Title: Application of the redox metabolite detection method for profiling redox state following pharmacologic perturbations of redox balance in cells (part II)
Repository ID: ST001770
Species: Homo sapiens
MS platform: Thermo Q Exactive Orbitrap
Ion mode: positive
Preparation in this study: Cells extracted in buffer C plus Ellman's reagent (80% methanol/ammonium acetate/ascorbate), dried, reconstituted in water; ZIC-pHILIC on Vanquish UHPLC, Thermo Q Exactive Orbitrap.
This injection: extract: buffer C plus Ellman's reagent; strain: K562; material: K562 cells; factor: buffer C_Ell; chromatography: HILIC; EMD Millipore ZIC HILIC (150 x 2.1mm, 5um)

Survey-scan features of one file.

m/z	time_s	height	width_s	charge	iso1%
118.080	350	5.9e5	15	-	-
176.065	350	4.1e5	17	-	-
86.100	350	3.3e5	11	-	-
118.093	350	2.6e5	9	-	-
132.061	350	2.4e5	17	-	-
128.065	350	2.3e5	15	-	-
433.330	350	2.0e5	147	-	-
432.237	350	2.0e5	11	-	-
118.100	350	1.9e5	11	-	-
594.018	350	1.6e5	15	-	-
86.075	350	1.1e5	13	-	-
630.952	350	1.1e5	37	-	-
814.685	350	1.0e5	9	-	-
517.421	350	9.6e4	13	-	-
482.405	350	9.4e4	13	-	-
84.509	350	8.5e4	15	-	-
131.895	350	8.3e4	11	-	-
456.916	350	7.8e4	19	-	-
97.991	350	6.5e4	28	-	-
137.046	352	2.1e5	17	-	-
263.076	352	1.7e5	22	-	-
652.030	352	1.5e5	54	-	-
257.147	352	1.4e5	13	-	-
488.357	352	1.1e5	79	-	-
808.581	352	1.1e5	11	-	-
704.576	352	1.0e5	30	-	-
416.260	352	8.6e4	11	-	-
119.083	355	8.8e5	15	-	-
118.052	355	4.6e5	13	-	-
118.094	355	3.2e5	6	-	-
193.095	355	2.1e5	41	-	-
176.092	355	1.5e5	43	-	-
269.124	355	1.3e5	41	-	-
199.169	355	1.3e5	138	-	-
175.071	355	1.1e5	9	-	-
126.066	355	1.1e5	17	-	-
282.221	355	7.7e4	15	-	-
444.331	355	7.6e4	11	-	-
244.117	355	5.9e4	9	-	-
118.121	357	2.5e5	11	-	-
118.071	357	1.9e5	13	-	-
183.078	357	8.8e4	28	-	-
374.062	357	7.7e4	35	-	-
120.055	357	7.3e4	13	-	-
413.140	357	6.5e4	15	-	-
261.242	357	5.9e4	13	-	-
174.123	359	6.4e5	15	-	-
288.191	359	2.6e5	22	-	-
176.139	359	2.3e5	24	-	-
258.108	359	1.7e5	17	-	-
415.008	359	1.4e5	19	-	-
140.068	359	1.3e5	24	-	-
285.200	359	1.1e5	30	-	-
119.085	359	1.1e5	17	-	-
195.101	359	9.4e4	9	-	-
532.438	359	7.9e4	20	-	-
354.126	359	7.2e4	11	-	-
202.071	359	7.0e4	11	-	-
226.025	359	6.4e4	32	-	-
350.325	359	6.1e4	9	-	-
448.363	361	1.5e5	32	-	-
340.267	361	1.3e5	32	-	-
383.399	361	9.5e4	22	-	-
328.011	361	8.7e4	28	-	-
121.039	361	8.7e4	15	-	-
436.341	361	8.5e4	20	-	-
852.175	361	7.8e4	9	-	-
158.081	363	6.0e5	41	-	-
287.118	363	2.1e5	11	-	-
205.086	363	1.6e5	32	-	-
421.335	363	1.4e5	100	-	-
215.131	363	1.3e5	20	-	-
179.106	363	1.0e5	78	-	-
664.460	363	8.8e4	11	-	-
174.127	363	5.7e4	24	-	-
333.334	363	5.6e4	11	-	-
249.060	365	3.8e5	20	-	-
156.057	365	3.3e5	13	-	-
171.028	365	3.1e5	13	-	-
90.066	365	2.9e5	15	-	-
194.022	365	2.9e5	17	-	-
150.064	365	2.3e5	17	-	-
178.130	365	1.6e5	17	-	-
645.032	365	1.5e5	20	-	-
170.060	365	1.5e5	17	-	-
337.161	365	1.5e5	11	-	-
198.104	365	1.1e5	20	-	-
388.189	365	9.3e4	22	-	-
159.149	365	9.2e4	28	-	-
312.110	365	8.1e4	13	-	-
155.047	365	8.0e4	9	-	-
97.991	365	7.6e4	22	-	-
189.067	365	7.6e4	13	-	-
432.387	365	6.3e4	17	-	-
282.221	365	5.7e4	11	-	-
172.133	365	5.5e4	26	-	-
146.060	368	6.3e5	22	1	11
409.186	368	6.0e5	17	1	24
160.108	368	5.9e5	15	-	-
159.091	368	4.7e5	22	-	-
